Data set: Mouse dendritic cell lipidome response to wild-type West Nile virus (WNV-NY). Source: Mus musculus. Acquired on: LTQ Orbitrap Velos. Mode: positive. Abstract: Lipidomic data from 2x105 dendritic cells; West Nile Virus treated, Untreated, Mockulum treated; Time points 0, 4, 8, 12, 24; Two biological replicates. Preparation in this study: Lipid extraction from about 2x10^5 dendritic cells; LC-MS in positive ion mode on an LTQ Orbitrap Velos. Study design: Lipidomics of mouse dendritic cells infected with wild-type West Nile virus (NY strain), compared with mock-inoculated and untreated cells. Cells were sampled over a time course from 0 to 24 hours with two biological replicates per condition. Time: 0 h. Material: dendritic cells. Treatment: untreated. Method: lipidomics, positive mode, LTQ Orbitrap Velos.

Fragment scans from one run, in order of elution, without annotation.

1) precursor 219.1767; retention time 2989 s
strong (>30%): 140.9718 163.1482 201.1088
medium (5-30%): 95.0448 203.2461
weak (<5%): 133.0860 157.0093

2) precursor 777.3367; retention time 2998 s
strong (>30%): 179.1078 219.1763
medium (5-30%): 132.0207 146.8647 156.1389 157.1352 160.2094 163.1139 184.0761 185.9049 189.2318 206.8930 240.0315 308.1253 682.1711 745.4091
weak (<5%): 551.7816 554.8071

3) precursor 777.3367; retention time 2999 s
strong (>30%): 745.4784
medium (5-30%): 219.2008 648.3821 704.5634 714.5380 721.2296 758.6808 759.5975 760.5063
weak (<5%): 713.9287 746.3226

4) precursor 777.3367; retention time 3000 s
strong (>30%): 745.5400
medium (5-30%): 219.2060 486.3175 592.3844 648.4573 704.6005 714.5360 721.5319 759.1384 760.4868
weak (<5%): 643.4137

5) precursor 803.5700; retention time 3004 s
strong (>30%): 219.1575 220.1611 786.5706
medium (5-30%): 203.1085 221.1838 730.4757 785.7163

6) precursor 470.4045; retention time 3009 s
strong (>30%): 413.1482 414.1261 425.3976 435.3800 438.3045 452.3846 453.3490
medium (5-30%): 156.1076 172.2166 225.2296 251.0887 252.1226 298.3654 315.2077 364.3409 410.4437 411.3415 415.0552 416.8363 424.4944 448.4998 462.0244

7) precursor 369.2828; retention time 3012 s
strong (>30%): 313.2286 327.1940 351.3126
medium (5-30%): 95.1010 123.0959 127.1110 161.1066 197.1069 205.2242 215.1817 219.0851 229.2695 233.2447 237.2070 239.1582 243.1817 267.2932 285.3197 295.3123 297.2496 350.2930 352.2012

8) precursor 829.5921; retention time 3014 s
strong (>30%): 219.1420
medium (5-30%): 203.1187 573.5605 773.5056 811.1936 811.9116 812.5942
weak (<5%): 769.4655 794.4528

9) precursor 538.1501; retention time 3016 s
strong (>30%): 282.2819 299.3087
medium (5-30%): 95.0866 149.0463 167.0567 254.2505 271.2773 281.0543 281.2982 283.0521 283.2851 299.0645 300.0648 300.3113 301.0621 310.3134 327.3404 417.0380 482.2278
weak (<5%): 361.0293

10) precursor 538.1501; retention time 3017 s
strong (>30%): 281.2214 282.2277 521.0421
medium (5-30%): 253.2832 283.1385 292.2508 299.3137 309.3202 310.2859 447.5429 465.4945 482.3146 505.1065 519.5953
weak (<5%): 254.2082 466.5113 493.4353

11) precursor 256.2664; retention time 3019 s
strong (>30%): 238.1347 239.2010
medium (5-30%): 57.0796 116.0565 140.1679 192.2097 196.1512 199.1193 200.2133
weak (<5%): 143.0900 201.1932

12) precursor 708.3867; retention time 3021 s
strong (>30%): 621.3707 663.4945
medium (5-30%): 667.3827 691.1195

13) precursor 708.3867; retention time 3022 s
strong (>30%): 621.3635 663.5375
medium (5-30%): 667.2778
weak (<5%): 691.5940

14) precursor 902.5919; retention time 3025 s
strong (>30%): 603.6892
medium (5-30%): 601.6716 605.6730 621.5023 884.3964 885.9276
weak (<5%): 858.3403

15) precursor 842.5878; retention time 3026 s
strong (>30%): 572.6019 585.5726 784.7410 787.6031 807.7354 823.8099 824.5933
medium (5-30%): 407.4878 491.5412 559.3352 563.6262 573.6399 579.3390 587.6658 623.7333 624.4510 686.5498 757.5349 759.5271 768.6414 786.8975 804.6288

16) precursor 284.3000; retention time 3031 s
strong (>30%): 249.2315 266.2328 267.3338
medium (5-30%): 102.1371 248.2832
weak (<5%): 158.1234 167.2093 242.2976

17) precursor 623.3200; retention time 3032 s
strong (>30%): 433.1585 434.1617 435.1644 623.3234
medium (5-30%): 147.1183 148.1217 189.1657 190.1690 239.0493 244.9998 246.0033 295.1122 296.1160 321.0320 322.0356 377.0953 378.0984 379.1003
weak (<5%): 223.0545

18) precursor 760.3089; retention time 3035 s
strong (>30%): 314.3084 760.3089
medium (5-30%): 184.0751
weak (<5%): 603.2844

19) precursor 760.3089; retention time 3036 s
strong (>30%): 314.2955 659.4031 715.5111
medium (5-30%): 184.0351 219.2484 268.3222 315.2881 508.0211 564.1614 704.4729 743.6543

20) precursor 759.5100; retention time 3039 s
strong (>30%): 219.1510 314.3448 742.5275
medium (5-30%): 177.0935 219.7554 508.0933 520.1052 686.4707 703.5062 741.4175
weak (<5%): 184.1188 203.2095 518.2049 550.2056

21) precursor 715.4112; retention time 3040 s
strong (>30%): 603.2855 659.3480 715.4117
medium (5-30%): 547.2224

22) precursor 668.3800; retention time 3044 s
strong (>30%): 623.3233
medium (5-30%): 510.1935 511.1961 566.2570 567.2593 622.3201
weak (<5%): 336.1834

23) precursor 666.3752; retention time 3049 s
strong (>30%): 509.1902 621.3164
medium (5-30%): 271.2084 279.1171 335.1804 433.1584 453.1271 565.2537
weak (<5%): 223.0541

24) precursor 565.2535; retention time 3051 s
strong (>30%): 509.2242
medium (5-30%): 271.1700 279.0926 335.1838 453.1569
weak (<5%): 215.1093 241.1702

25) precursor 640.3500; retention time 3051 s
strong (>30%): 434.1621 584.2612
medium (5-30%): 133.0874 138.1698 170.1471 264.1613 331.1321 332.1365 354.1920 378.0997 387.1971 388.2002 433.1564 527.1913 528.2023 565.3442 583.2561
weak (<5%): 123.9816 277.0412 299.9616 396.6516 582.8054

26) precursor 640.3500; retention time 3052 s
strong (>30%): 584.3466 623.4469
medium (5-30%): 388.2588 433.2592 434.1203 583.3500 622.7302
weak (<5%): 577.6720

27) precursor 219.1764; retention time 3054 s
strong (>30%): 141.1006 163.1433 203.1978
medium (5-30%): 107.0919 145.1040 177.1387 187.1544 202.0032
weak (<5%): 141.9700 201.0794

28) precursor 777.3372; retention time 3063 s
strong (>30%): 745.4790 759.4972
medium (5-30%): 219.1444 391.2787 643.3864 693.1669 717.4922 721.6029 732.6396 758.8077 760.4656
weak (<5%): 468.3239 510.1000 592.4928 600.5885 621.3793 622.5036 636.7496 664.3439 720.2190

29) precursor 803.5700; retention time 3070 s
strong (>30%): 219.1527 220.1377 786.5352
medium (5-30%): 204.1141 221.2170 730.5679 785.4155
weak (<5%): 203.1027 729.6403

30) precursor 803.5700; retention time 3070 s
strong (>30%): 219.1754 220.1620 786.5986
medium (5-30%): 203.1489 204.1830 221.1364 729.6061 730.6180 784.7283 785.8591
weak (<5%): 562.4738 674.5138

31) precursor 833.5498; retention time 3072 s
strong (>30%): 107.0503 163.1134 219.1765
medium (5-30%): 213.0931 380.1852 486.2282 498.2286 546.2651 592.2714

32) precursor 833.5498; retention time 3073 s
strong (>30%): 592.3176 648.2515 704.3400

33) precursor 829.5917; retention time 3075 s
strong (>30%): 219.1091
medium (5-30%): 203.1713 573.5530 811.4727
weak (<5%): 769.6494 770.6908 794.7056 799.5897

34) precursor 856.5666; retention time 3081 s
strong (>30%): 233.0911 571.5160 573.6266 574.6055 599.6232 600.5663 604.2515 636.2589 637.4600 638.4097 639.3925 664.6531 742.5280 773.7205 797.7960 798.6678 806.7240 821.5419 838.3873
medium (5-30%): 598.6776 665.5907 781.8914

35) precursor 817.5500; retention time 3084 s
strong (>30%): 219.1764
medium (5-30%): 163.1133 195.0379
weak (<5%): 220.1799

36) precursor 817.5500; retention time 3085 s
strong (>30%): 219.1109 220.1855 576.2909 632.4724 688.4773 744.4911 772.5681 800.6547
medium (5-30%): 195.0079 203.1690 221.1747 364.3158 526.4216 582.2950 614.4899 631.7822 687.3646 782.5730 798.7207 799.8459
weak (<5%): 470.4017 554.4868

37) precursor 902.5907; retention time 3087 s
strong (>30%): 603.5479
medium (5-30%): 604.4204 605.5828 621.4048 653.5007 787.3059 885.9041
weak (<5%): 846.7194

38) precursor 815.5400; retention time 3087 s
strong (>30%): 195.0381 219.1764
medium (5-30%): 116.9692 233.1558 334.1783

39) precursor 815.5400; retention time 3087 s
strong (>30%): 194.9992 219.1335 770.5920 798.4301
medium (5-30%): 203.2339 552.4507 780.5419

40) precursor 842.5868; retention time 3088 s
strong (>30%): 443.8185 523.6261 532.0831 559.8169 585.4261 587.5042 589.0063 597.2101 599.6445 622.4526 623.5465 715.6638 757.6296 783.7085 785.7001 786.5277 787.3580 806.6476 807.6835 823.8452 824.5627 825.8832

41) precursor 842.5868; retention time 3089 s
strong (>30%): 233.1641 358.3969 540.9366 585.7748 589.4969 615.8843 616.6908 623.5803 624.5486 714.7703 715.6425 756.6689 757.4763 783.8977 785.7455 786.5664 787.4432 790.8000 806.5668 813.7157 824.9977 825.8159

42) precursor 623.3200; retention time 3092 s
strong (>30%): 433.1969 434.1799 623.3147
medium (5-30%): 296.1089 352.2066 377.0958 378.1168 417.2039 435.1972 454.2364 509.2428 510.2393 511.2394 566.3151 567.2974
weak (<5%): 279.0879 280.1696 295.0728 321.0437 351.2634 361.1291 453.1369

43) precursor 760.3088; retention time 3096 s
strong (>30%): 314.3086 760.3096
medium (5-30%): 184.0753

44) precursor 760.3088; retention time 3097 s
strong (>30%): 314.2867 508.0360 715.4581
medium (5-30%): 183.9719 268.2083 550.1257

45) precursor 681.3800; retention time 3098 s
strong (>30%): 622.3964
medium (5-30%): 621.4363 625.4856 646.3849
weak (<5%): 662.9380

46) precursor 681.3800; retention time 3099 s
strong (>30%): 622.4950
medium (5-30%): 621.3813 623.5002 663.4666
weak (<5%): 625.5901 637.5366 646.4615

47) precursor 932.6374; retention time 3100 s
strong (>30%): 312.3139 661.7644 915.5947
medium (5-30%): 311.2411 327.9855 387.6964 500.4977 603.6542 616.6768 621.4359 633.7386 635.6770 639.5685 648.2094 657.3904 675.7819 759.7665 771.5825 787.9806 878.5970 897.8094 914.1849

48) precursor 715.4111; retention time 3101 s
strong (>30%): 603.2855 715.4116
medium (5-30%): 547.2220 659.3478

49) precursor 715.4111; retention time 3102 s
strong (>30%): 659.4454
medium (5-30%): 603.3796

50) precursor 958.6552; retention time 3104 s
strong (>30%): 621.4841 873.4094 940.6350
medium (5-30%): 263.2665 512.9141 572.5160 601.5902 629.9005 636.7620 648.5264 659.7126 662.5209 681.5089 687.9431 733.9219 740.4941 799.4027 828.7931 846.2422 874.2385 929.6754 941.6127

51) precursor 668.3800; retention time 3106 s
strong (>30%): 623.3236
medium (5-30%): 510.1943 511.1965 566.2571 567.2598 622.3205
weak (<5%): 336.1835

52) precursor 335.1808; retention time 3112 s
strong (>30%): 243.1796 271.2363 279.0945
medium (5-30%): 213.1686 215.1935 223.0481 277.1399 281.1545 317.3499
weak (<5%): 205.0777

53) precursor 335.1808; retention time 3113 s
strong (>30%): 243.1936 271.2391 279.1347
medium (5-30%): 213.1242 215.1592 223.0687 277.1458 281.2444 317.2850
weak (<5%): 205.0994

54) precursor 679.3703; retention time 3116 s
strong (>30%): 271.1212 623.4976 661.7506
medium (5-30%): 184.9731 191.1380 395.3223 398.3761 423.3031 507.7015 621.8199

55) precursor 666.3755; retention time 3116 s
strong (>30%): 509.1906 621.3169
medium (5-30%): 271.2087 279.1175 335.1806 433.1587 453.1274 565.2543
weak (<5%): 223.0541

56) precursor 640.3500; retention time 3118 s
strong (>30%): 584.2800 623.4034
medium (5-30%): 387.3723 433.2051 434.1812 583.2704 622.7564
weak (<5%): 388.2585

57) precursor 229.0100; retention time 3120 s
strong (>30%): 147.0223 165.0331
medium (5-30%): 117.0114 135.0221 210.9943
weak (<5%): 98.9854

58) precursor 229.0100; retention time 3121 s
strong (>30%): 147.0204 165.0407
medium (5-30%): 211.0103

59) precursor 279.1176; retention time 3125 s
strong (>30%): 215.1231 223.0485
medium (5-30%): 159.0733 187.1220 193.0248 205.1030 225.1092 261.1546
weak (<5%): 221.1260

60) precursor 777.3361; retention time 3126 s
strong (>30%): 721.5408 759.3499 760.5067
medium (5-30%): 184.0750 387.3207 390.3811 391.4640 451.3749 466.2947 496.3840 636.4986 639.3397 643.4200 647.3202 668.5818 674.3335 698.5804 703.4414 704.6322 716.5187 718.4272 745.6743
